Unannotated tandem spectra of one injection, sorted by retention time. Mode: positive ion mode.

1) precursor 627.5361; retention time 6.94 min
ms2 = [(627.535,100),(546.525,72),(262.253,67),(341.305,12),(280.264,10),(528.515,7),(250.253,6)]

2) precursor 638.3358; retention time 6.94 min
ms2 = [(627.536,100),(546.523,42),(262.252,20),(621.312,16),(341.305,12),(638.330,4),(509.181,3),(311.295,3),(528.507,3),(280.264,3)]

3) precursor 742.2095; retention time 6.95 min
ms2 = [(730.548,100),(627.534,93),(385.274,79),(565.518,46),(638.612,36),(546.523,32),(706.534,32),(621.311,22),(706.563,14),(695.517,14)]

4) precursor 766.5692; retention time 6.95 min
ms2 = [(766.568,100),(707.498,14),(730.537,13),(627.532,10),(385.271,8),(742.572,7),(706.538,5),(565.519,5),(546.525,3),(638.611,3)]

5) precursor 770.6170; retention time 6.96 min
ms2 = [(629.541,100),(627.536,64),(341.306,14),(628.539,13),(184.073,7),(342.309,5),(768.564,4),(343.310,3)]

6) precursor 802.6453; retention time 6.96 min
ms2 = [(790.538,100),(744.591,72),(649.517,25),(770.564,19),(629.543,18),(184.073,16),(747.492,15),(734.567,9),(413.304,8),(605.549,7)]

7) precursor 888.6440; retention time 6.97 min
ms2 = [(744.590,100),(802.588,72),(790.533,57),(888.649,51),(184.072,24),(649.519,11),(413.305,10),(629.539,9),(770.565,8),(790.625,7)]

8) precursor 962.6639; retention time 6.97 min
ms2 = [(962.664,100),(888.648,54),(744.587,38),(802.599,24),(184.073,19),(790.536,18),(888.501,6),(790.623,3),(629.542,3),(649.508,3)]

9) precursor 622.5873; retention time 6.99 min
ms2 = [(301.142,100),(622.587,86),(59.063,29)]

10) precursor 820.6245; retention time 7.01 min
ms2 = [(762.600,100),(820.632,60),(184.073,18),(816.646,7),(760.588,5),(623.503,2)]

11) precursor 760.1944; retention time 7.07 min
ms2 = [(184.073,100),(702.545,61),(339.290,45),(561.523,15),(364.262,14),(313.274,14),(185.076,12),(390.278,6),(758.206,3),(266.284,2)]

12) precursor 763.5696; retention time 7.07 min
ms2 = [(184.072,100),(185.074,35),(761.172,18),(124.999,7),(760.633,6),(184.856,5),(184.961,4),(525.375,3),(86.097,3),(580.537,3)]

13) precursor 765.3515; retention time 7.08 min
ms2 = [(184.073,100),(763.606,44),(185.076,32),(186.077,18),(580.533,4),(763.168,3),(124.999,2),(187.080,2)]

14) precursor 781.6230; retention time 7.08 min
ms2 = [(385.273,100),(392.293,39),(635.537,14),(294.315,14),(307.299,11),(776.558,6),(758.551,3),(466.332,3),(354.276,3),(312.327,2)]

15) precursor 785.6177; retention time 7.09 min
ms2 = [(725.508,100),(726.511,63),(601.518,62),(579.529,38),(602.518,36),(184.073,24),(146.981,20),(580.533,16),(385.273,4),(783.081,4)]

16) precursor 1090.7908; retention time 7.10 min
ms2 = [(862.633,100),(1090.784,58),(785.589,23),(184.073,14),(762.603,13),(784.586,8),(726.508,4)]

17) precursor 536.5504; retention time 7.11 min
ms2 = [(265.271,100),(264.268,56),(266.275,52),(518.518,17),(283.283,13),(253.269,9),(284.285,8),(282.280,7),(252.268,6),(506.518,6)]

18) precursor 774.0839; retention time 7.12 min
ms2 = [(536.531,100),(639.632,34),(265.271,25),(184.073,20),(762.596,16),(264.267,15),(266.276,12),(763.616,8),(518.527,7),(632.561,6)]

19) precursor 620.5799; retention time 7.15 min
ms2 = [(620.581,100),(239.150,41),(133.084,15),(177.115,5),(534.516,3),(89.059,2),(82.089,2)]

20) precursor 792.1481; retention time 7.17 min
ms2 = [(629.553,100),(770.575,76),(651.537,46),(184.074,41),(185.077,18),(186.078,15),(728.562,5),(187.081,3)]

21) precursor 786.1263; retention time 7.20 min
ms2 = [(637.557,100),(778.576,34),(184.073,11),(387.290,10),(392.295,3)]

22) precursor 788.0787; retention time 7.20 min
ms2 = [(184.072,100),(786.105,17),(124.999,7),(637.557,6),(524.371,6),(184.960,5),(778.578,4),(184.855,3),(185.166,3),(86.097,3)]

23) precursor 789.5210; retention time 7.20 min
ms2 = [(184.073,100),(185.075,30),(787.105,18),(125.000,7),(184.856,5),(184.961,4),(525.375,4),(524.371,3),(86.097,3),(606.554,2)]

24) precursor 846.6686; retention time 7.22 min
ms2 = [(788.617,100),(846.671,24),(184.073,12),(820.589,3),(762.604,3),(679.567,2)]

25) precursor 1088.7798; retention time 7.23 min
ms2 = [(788.618,100),(1088.771,85),(184.073,18),(846.667,12)]

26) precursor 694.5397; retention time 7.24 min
ms2 = [(579.534,100),(279.115,63),(605.314,35),(223.052,30),(271.206,21),(694.538,17),(297.125,13),(335.177,13),(343.085,12),(215.143,10)]

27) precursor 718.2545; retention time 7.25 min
ms2 = [(579.533,100),(694.538,15),(184.072,8),(605.316,8),(279.116,4),(577.513,2)]

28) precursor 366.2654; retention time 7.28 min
ms2 = [(88.113,100),(301.142,51),(149.024,25),(366.262,7)]

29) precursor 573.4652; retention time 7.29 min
ms2 = [(515.413,100),(301.141,59),(329.213,51),(143.015,46),(532.436,24),(366.261,10),(161.025,6),(59.060,5),(347.226,3),(279.094,3)]

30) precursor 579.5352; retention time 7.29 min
ms2 = [(579.533,100),(301.140,66),(515.411,54),(329.215,24),(532.448,10),(143.014,8),(366.255,8),(561.544,4),(532.419,4),(573.457,4)]

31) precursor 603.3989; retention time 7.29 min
ms2 = [(579.536,100),(515.414,50),(301.139,48),(329.218,18),(532.440,12),(366.266,9),(579.436,8),(561.541,7),(579.311,4),(573.464,3)]

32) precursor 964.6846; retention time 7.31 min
ms2 = [(862.633,100),(964.682,52),(811.609,30),(184.073,21),(776.613,5)]

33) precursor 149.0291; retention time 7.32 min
ms2 = [(121.029,100),(65.041,71),(93.035,9),(111.045,4),(80.027,3)]

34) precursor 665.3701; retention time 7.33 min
ms2 = [(264.269,100),(548.541,40),(282.279,15),(252.269,12),(530.529,5),(566.549,3),(623.329,3),(518.533,3),(284.298,2)]

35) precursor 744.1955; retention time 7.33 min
ms2 = [(264.268,100),(548.540,66),(184.073,17),(282.279,14),(623.328,12),(665.501,12),(252.267,10),(530.530,8),(665.366,6),(566.550,6)]

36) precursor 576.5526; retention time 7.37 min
ms2 = [(264.269,100),(548.542,75),(576.551,17),(282.280,13),(252.268,10),(530.532,8),(195.122,5),(518.529,3)]

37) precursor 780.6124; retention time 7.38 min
ms2 = [(639.572,100),(773.615,45),(632.572,37),(658.541,12),(313.276,6),(184.074,4),(641.516,3),(631.569,3),(623.506,2),(388.293,2)]

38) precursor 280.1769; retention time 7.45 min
ms2 = [(149.023,100),(150.026,99),(206.089,17),(205.086,6),(121.028,5),(122.032,4)]

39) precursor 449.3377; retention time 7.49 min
ms2 = [(59.063,100),(449.342,20),(366.267,17),(149.021,4),(313.275,3),(279.088,3)]

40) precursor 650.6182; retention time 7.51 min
ms2 = [(639.496,100),(650.620,85),(59.062,16),(574.556,2)]

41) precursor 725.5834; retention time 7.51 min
ms2 = [(313.274,100),(704.562,73),(392.292,41),(563.541,21),(294.316,8),(307.302,6),(686.551,4),(257.247,3),(436.282,3),(239.236,2)]

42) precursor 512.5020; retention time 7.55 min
ms2 = [(413.266,100),(149.024,41),(512.506,37),(391.286,26),(301.141,15),(279.160,6),(283.266,5),(167.036,5),(256.263,4),(327.194,4)]

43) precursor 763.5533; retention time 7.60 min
ms2 = [(750.560,100),(184.073,67),(185.074,6),(101.107,5)]

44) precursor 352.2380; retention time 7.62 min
ms2 = [(74.098,100),(149.023,62),(251.188,25),(101.061,14),(149.048,14),(115.074,12),(59.051,12),(177.051,8),(335.300,8),(59.062,8)]

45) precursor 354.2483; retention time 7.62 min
ms2 = [(352.364,100),(337.217,45),(352.275,29),(59.050,28),(149.023,24),(352.242,22),(352.222,20),(354.247,20),(291.215,14),(221.138,14)]

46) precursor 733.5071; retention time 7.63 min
ms2 = [(685.436,100),(663.453,61),(495.265,33),(607.390,31),(592.576,26),(551.327,24),(439.205,8),(733.508,7),(591.572,3),(340.290,2)]

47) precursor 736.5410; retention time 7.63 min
ms2 = [(685.431,100),(733.586,61),(663.453,57),(592.574,51),(495.268,22),(607.398,21),(551.328,16),(184.073,7),(591.571,5),(733.516,5)]

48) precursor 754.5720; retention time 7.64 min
ms2 = [(754.574,100),(736.557,96),(685.431,85),(733.591,69),(663.453,49),(592.572,43),(607.390,22),(495.267,19),(551.331,18),(363.288,11)]

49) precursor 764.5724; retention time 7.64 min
ms2 = [(764.581,100),(754.565,47),(736.564,24),(685.435,22),(579.531,22),(733.595,16),(663.453,15),(592.580,13),(102.127,9),(184.073,7)]

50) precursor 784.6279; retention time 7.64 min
ms2 = [(764.582,100),(643.594,95),(579.534,31),(754.569,29),(736.562,17),(685.437,13),(663.453,12),(642.590,11),(733.591,10),(623.505,7)]

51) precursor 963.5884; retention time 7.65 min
ms2 = [(790.633,100),(866.665,61),(848.655,27),(651.536,20),(685.435,19),(963.588,12),(184.073,11),(792.557,10)]

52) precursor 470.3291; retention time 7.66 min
ms2 = [(425.309,100),(470.329,92),(442.343,71),(233.181,65),(175.132,44),(309.228,39),(453.335,38),(442.290,27),(407.246,17),(203.131,16)]

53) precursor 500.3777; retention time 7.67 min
ms2 = [(425.308,100),(470.326,52),(470.344,42),(442.339,41),(483.363,37),(453.294,30),(175.128,29),(442.280,23),(233.173,23),(175.139,22)]

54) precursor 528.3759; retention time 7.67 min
ms2 = [(425.317,100),(470.335,73),(500.378,62),(175.134,45),(233.175,41),(442.345,35),(483.444,32),(483.359,29),(453.310,24),(291.213,24)]

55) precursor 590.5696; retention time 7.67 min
ms2 = [(587.549,100),(590.564,73),(195.122,28),(470.333,12),(425.324,9),(528.360,8),(442.335,8),(133.086,6),(425.304,6),(500.366,6)]

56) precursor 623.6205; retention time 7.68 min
ms2 = [(590.566,100),(587.547,73),(623.620,67),(59.062,28),(195.121,23),(590.441,8),(528.385,7),(442.332,6),(425.316,6),(470.333,5)]

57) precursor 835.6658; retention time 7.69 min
ms2 = [(812.616,100),(835.658,99),(804.586,31),(776.594,16),(753.539,15),(782.605,12),(641.583,11),(652.593,8),(629.544,8),(627.535,7)]

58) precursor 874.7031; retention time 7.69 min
ms2 = [(816.648,100),(835.663,95),(812.614,47),(874.701,33),(776.591,23),(184.072,17),(652.595,15),(804.584,15),(782.602,5),(753.536,5)]

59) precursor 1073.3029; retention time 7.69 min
ms2 = [(816.650,100),(835.654,53),(874.696,23),(812.610,22),(184.073,13),(776.593,10),(804.600,6),(652.607,5),(782.610,2)]

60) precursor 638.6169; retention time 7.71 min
ms2 = [(413.264,100),(562.557,56),(580.545,54),(532.529,35),(638.616,34),(301.142,31),(264.268,29),(302.143,27),(59.063,17),(603.531,10)]

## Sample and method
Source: Mus musculus
Sample: genotype: ABCA1/ABCG1 double knockout, macrophage specific (LysM Cre); time: 1 year old; material: retinal tissue; method: QTOF positive mode; sex: female
Data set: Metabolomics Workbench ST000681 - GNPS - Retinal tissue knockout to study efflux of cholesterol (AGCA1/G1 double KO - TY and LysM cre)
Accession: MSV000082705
